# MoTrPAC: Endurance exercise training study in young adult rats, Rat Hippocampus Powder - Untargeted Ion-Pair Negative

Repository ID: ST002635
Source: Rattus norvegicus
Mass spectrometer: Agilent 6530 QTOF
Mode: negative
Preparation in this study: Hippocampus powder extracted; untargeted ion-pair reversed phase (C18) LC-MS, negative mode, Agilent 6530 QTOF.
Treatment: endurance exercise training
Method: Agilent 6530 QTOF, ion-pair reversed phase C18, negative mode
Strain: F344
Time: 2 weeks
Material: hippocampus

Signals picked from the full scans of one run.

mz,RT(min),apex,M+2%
603.040,4.94,1.6e3,-
474.968,4.94,1.4e3,-
1051.946,5.01,1.6e3,-
480.985,5.04,1.3e3,-
234.976,5.16,1.9e3,-
425.081,5.16,1.2e3,-
605.912,5.16,1.2e3,-
134.895,5.16,1.2e3,-
557.987,5.21,1.9e3,-
560.993,5.21,1.6e3,-
891.113,5.23,4.5e3,-
913.096,5.23,2.0e3,-
217.003,5.24,2.1e3,-
543.020,5.24,1.9e3,-
558.990,5.24,1.6e3,-
429.949,5.24,1.4e3,-
623.884,5.24,1.3e3,-
580.979,5.24,1.2e3,-
549.038,5.24,1.2e3,-
544.979,5.26,3.1e3,-
467.035,5.26,3.1e3,-
625.025,5.26,1.4e3,-
447.921,5.28,1.4e3,-
365.919,5.29,1.7e3,-
511.952,5.29,1.3e3,-
216.854,5.31,1.7e3,-
333.060,5.36,4.6e3,-
415.063,5.38,1.4e3,-
293.049,5.39,1.4e3,-
135.030,5.44,6.2e3,-
241.012,5.46,2.9e3,-
210.044,5.46,1.6e3,-
433.039,5.48,1.2e3,-
1079.941,5.51,1.7e3,-
165.041,5.51,1.2e3,-
595.936,5.53,2.4e3,-
449.973,5.53,2.3e3,-
517.977,5.54,3.5e3,-
499.966,5.54,3.4e3,-
569.066,5.54,3.1e3,-
447.959,5.54,2.7e3,-
469.036,5.54,2.1e3,-
599.996,5.54,2.0e3,-
843.111,5.54,1.5e3,-
465.065,5.56,4.8e3,-
696.969,5.56,1.8e3,-
483.076,5.56,1.5e3,-
347.026,5.58,4.7e3,-
365.037,5.58,1.6e3,-
597.948,5.58,1.3e3,-
728.910,5.58,1.3e3,-
417.948,5.59,4.3e3,-
449.071,5.59,4.3e3,-
189.004,5.59,3.9e3,-
89.025,5.59,1.8e3,-
444.092,5.59,1.7e3,-
401.952,5.59,1.4e3,-
628.882,5.61,2.6e3,-
369.007,5.61,1.6e3,-
630.896,5.61,1.5e3,-
596.943,5.63,3.9e3,-
399.938,5.63,2.5e3,-
447.015,5.63,1.5e3,-
422.928,5.66,1.9e3,-
112.988,5.68,3.0e3,-
111.009,5.68,1.8e3,-
59.015,5.69,2.4e3,-
645.122,5.69,2.2e3,-
491.024,5.69,1.3e3,-
699.038,5.69,1.2e3,-
99.009,5.71,4.2e3,-
738.203,5.71,3.5e3,-
145.014,5.71,1.9e3,-
721.964,5.71,1.6e3,-
1087.326,5.73,6.4e3,25
115.004,5.73,1.9e3,-
1109.308,5.73,1.9e3,45
141.017,5.73,1.8e3,-
766.007,5.73,1.6e3,-
668.103,5.73,1.3e3,-
462.033,5.74,3.6e3,-
516.008,5.74,3.0e3,-
690.024,5.74,2.3e3,-
176.028,5.74,2.2e3,-
496.026,5.74,1.7e3,-
589.106,5.74,1.6e3,-
525.043,5.74,1.4e3,-
538.018,5.74,1.4e3,-
85.030,5.74,1.3e3,-
174.016,5.76,2.7e3,-
444.937,5.79,1.5e3,-
196.029,5.81,2.5e3,-
367.052,5.81,1.5e3,-
343.029,5.81,1.3e3,-
405.029,5.83,1.3e3,-
423.038,5.84,2.9e3,-
385.061,5.84,1.6e3,-
441.052,5.84,1.6e3,-
401.057,5.86,4.1e3,-
57.036,5.86,2.5e3,-
223.046,5.86,1.4e3,-
419.067,5.88,2.7e3,-
540.119,5.88,2.4e3,-
592.224,5.88,1.7e3,-
522.107,5.89,5.1e3,-
1023.977,5.89,3.8e3,-
553.038,5.89,2.6e3,-
59.015,5.89,2.4e3,-
576.132,5.89,2.4e3,-
1135.331,5.89,2.2e3,-
671.123,5.89,2.1e3,-
738.166,5.89,2.0e3,-
310.204,5.89,1.7e3,-
966.000,5.89,1.4e3,-
330.080,5.89,1.3e3,-
429.059,5.91,6.1e3,-
437.071,5.91,2.0e3,-
455.081,5.91,1.8e3,-
207.015,5.91,1.4e3,-
298.024,5.93,4.8e3,-
624.012,5.93,3.4e3,-
383.047,5.93,2.7e3,-
1112.020,5.93,1.8e3,-
722.989,5.94,5.1e3,-
1017.970,5.94,2.2e3,-
787.839,5.94,2.1e3,-
602.030,5.94,1.7e3,-
661.748,5.94,1.2e3,-
443.812,5.96,6.3e3,-
888.630,5.96,4.9e3,-
737.743,5.96,4.6e3,-
414.859,5.96,3.0e3,-
512.837,5.96,2.8e3,-
790.653,5.96,2.4e3,-
820.968,5.96,1.9e3,-
778.020,5.96,1.5e3,-
608.835,5.96,1.3e3,-
446.821,5.96,1.3e3,-
539.949,5.98,3.3e3,-
684.831,5.98,3.2e3,-
510.859,5.98,2.2e3,-
294.930,5.98,1.5e3,-
637.770,5.98,1.3e3,-
291.084,5.99,4.9e3,-
618.162,5.99,4.1e3,-
716.138,5.99,3.1e3,-
388.066,5.99,2.2e3,-
624.801,6.01,6.0e3,-
412.882,6.01,5.0e3,-
314.905,6.01,4.1e3,-
857.700,6.01,3.7e3,-
728.794,6.01,2.0e3,-
441.972,6.01,1.7e3,-
971.643,6.01,1.4e3,-
526.824,6.03,6.5e3,-
759.725,6.03,4.0e3,-
216.928,6.03,1.8e3,-
611.144,6.03,1.7e3,-
836.099,6.03,1.4e3,-
630.818,6.04,4.5e3,-
842.736,6.04,3.6e3,-
646.784,6.04,3.0e3,-
428.848,6.04,2.9e3,-
389.061,6.04,2.5e3,-
744.760,6.06,5.9e3,-
532.841,6.06,4.8e3,-
135.895,6.06,3.3e3,-
977.661,6.06,1.6e3,-
659.907,6.06,1.4e3,-
548.807,6.08,1.9e3,-
132.901,6.08,1.7e3,-
434.864,6.09,2.0e3,-
750.776,6.09,1.5e3,-
766.743,6.09,1.4e3,-
561.930,6.11,2.5e3,-
864.718,6.11,2.0e3,-
553.138,6.11,1.4e3,-
124.992,6.13,2.9e3,-
456.011,6.13,1.7e3,-
652.802,6.13,1.6e3,-
956.975,6.14,3.4e3,-
723.984,6.18,1.7e3,-
688.877,6.18,1.5e3,-
808.834,6.18,1.3e3,-
399.947,6.18,1.2e3,-
906.812,6.18,1.2e3,-
957.970,6.19,6.5e3,-
476.958,6.19,4.2e3,-
736.987,6.19,3.8e3,-
574.934,6.19,3.0e3,-
694.894,6.19,2.1e3,-
596.916,6.19,1.7e3,-
872.912,6.19,1.6e3,-
590.900,6.19,1.4e3,-
401.946,6.19,1.2e3,-
541.034,6.21,4.7e3,-
856.946,6.21,3.1e3,-
378.981,6.21,2.0e3,-
604.025,6.21,1.9e3,-
752.953,6.21,1.8e3,-
